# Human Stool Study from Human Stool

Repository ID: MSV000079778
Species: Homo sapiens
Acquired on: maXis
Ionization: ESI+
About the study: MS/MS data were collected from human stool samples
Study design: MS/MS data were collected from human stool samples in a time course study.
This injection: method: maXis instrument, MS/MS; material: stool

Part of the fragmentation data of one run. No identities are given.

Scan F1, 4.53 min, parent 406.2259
# mass/charge  relative abundance
406.2283  999
404.2110  520
105.0735  322
120.0848  313
151.1006  311
348.1213  292
225.1259  267
176.0748  265
357.1883  260
197.1059  254
294.1255  254
180.1064  252
129.1045  239
130.0685  233
170.0595  214
256.1389  214
173.0619  212
158.0970  210

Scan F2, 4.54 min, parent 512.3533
# mass/charge  relative abundance
229.1598  999
171.1161  340
143.1204  277
215.1438  260
387.2016  109
213.1639  108
120.0843  107
110.0716  104
171.1474  96
136.0807  94
168.0771  94
509.2784  91
510.2088  91
380.1891  88
493.1762  88
398.2087  87
430.3382  86
321.1282  83

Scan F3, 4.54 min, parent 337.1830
# mass/charge  relative abundance
164.0739  999
136.0789  631
182.0852  182
124.0783  156
165.0780  73
137.0828  42
122.0651  38
144.0811  37
126.0962  32
125.0810  31
108.0842  29
210.1170  29
110.0716  27
228.1273  26
177.0616  25
286.1496  25
120.0814  23
191.0168  22

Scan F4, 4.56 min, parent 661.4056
# mass/charge  relative abundance
215.1443  999
233.1685  845
302.1774  489
261.1650  392
120.0830  309
229.1592  294
185.0957  275
360.2344  271
157.1042  235
233.2082  229
295.1527  205
203.1013  197
400.1733  195
228.1380  193
116.0734  191
135.0531  191
302.2088  186
143.1212  184

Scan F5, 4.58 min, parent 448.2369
# mass/charge  relative abundance
448.2375  999
120.0847  154
245.1942  144
347.1714  104
126.0587  94
277.1013  92
391.1959  91
233.1711  87
287.0622  85
445.7219  78
180.1024  73
234.1715  72
391.2241  71
243.1812  68
339.0934  66
446.1731  66
168.0669  63
143.1214  61

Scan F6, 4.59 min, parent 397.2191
# mass/charge  relative abundance
272.1334  999
273.1356  210
271.1243  203
150.0936  182
183.1535  124
212.1110  122
108.0570  91
226.1265  85
187.1161  85
395.2441  79
177.1051  75
254.1927  74
126.0962  72
350.1590  72
321.0286  71
123.0457  68
211.1526  66
254.0934  66

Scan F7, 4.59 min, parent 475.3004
# mass/charge  relative abundance
229.1608  999
120.0836  465
219.1534  407
230.1597  266
263.1449  214
136.0803  199
183.1560  173
185.1671  160
458.2985  149
307.1704  128
141.0716  127
169.1044  125
213.1645  117
247.1526  115
129.1062  112
351.1266  109
145.0180  108
221.1324  106

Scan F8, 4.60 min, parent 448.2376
# mass/charge  relative abundance
448.2375  999
287.0605  329
120.0834  289
245.1901  281
164.0758  211
126.0565  198
121.0829  186
181.1075  184
136.0790  160
159.0924  148
347.1720  142
180.1055  133
243.1581  133
393.2121  133
203.0390  130
391.2087  127
220.1112  125
149.0645  124

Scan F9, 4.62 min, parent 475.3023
# mass/charge  relative abundance
229.1602  999
120.0846  430
121.1088  148
230.1656  141
129.1076  137
217.1023  123
188.0779  120
299.1395  114
263.1546  110
229.1195  106
234.1323  105
265.1636  103
110.0727  100
171.1524  100
209.1024  99
425.2426  99
400.1794  98
473.2379  98

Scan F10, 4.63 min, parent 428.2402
# mass/charge  relative abundance
428.2430  999
180.1076  408
157.1346  396
166.0940  320
426.2417  320
425.2280  304
303.1366  278
181.1080  268
174.1296  266
185.0995  263
185.1320  263
300.1533  263
110.0719  259
188.0718  256
297.1154  256
209.0948  251
317.1377  249
409.2232  249

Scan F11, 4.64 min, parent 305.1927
# mass/charge  relative abundance
180.1082  999
245.1731  335
181.1078  330
124.0790  299
166.0893  265
120.0840  199
138.0964  176
137.0645  172
245.1316  171
121.0918  150
165.0632  150
154.1228  145
172.1376  135
287.1443  134
167.0373  131
229.0444  126
208.0112  113
119.0898  108

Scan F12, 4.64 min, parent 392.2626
# mass/charge  relative abundance
120.0845  999
233.1700  806
180.1053  355
199.1880  289
271.1292  241
124.0776  222
159.0932  190
161.0629  181
119.0527  179
170.0625  175
137.0636  173
254.1614  153
212.1108  148
261.0525  148
226.1286  147
201.1031  140
257.0866  140
194.1057  137
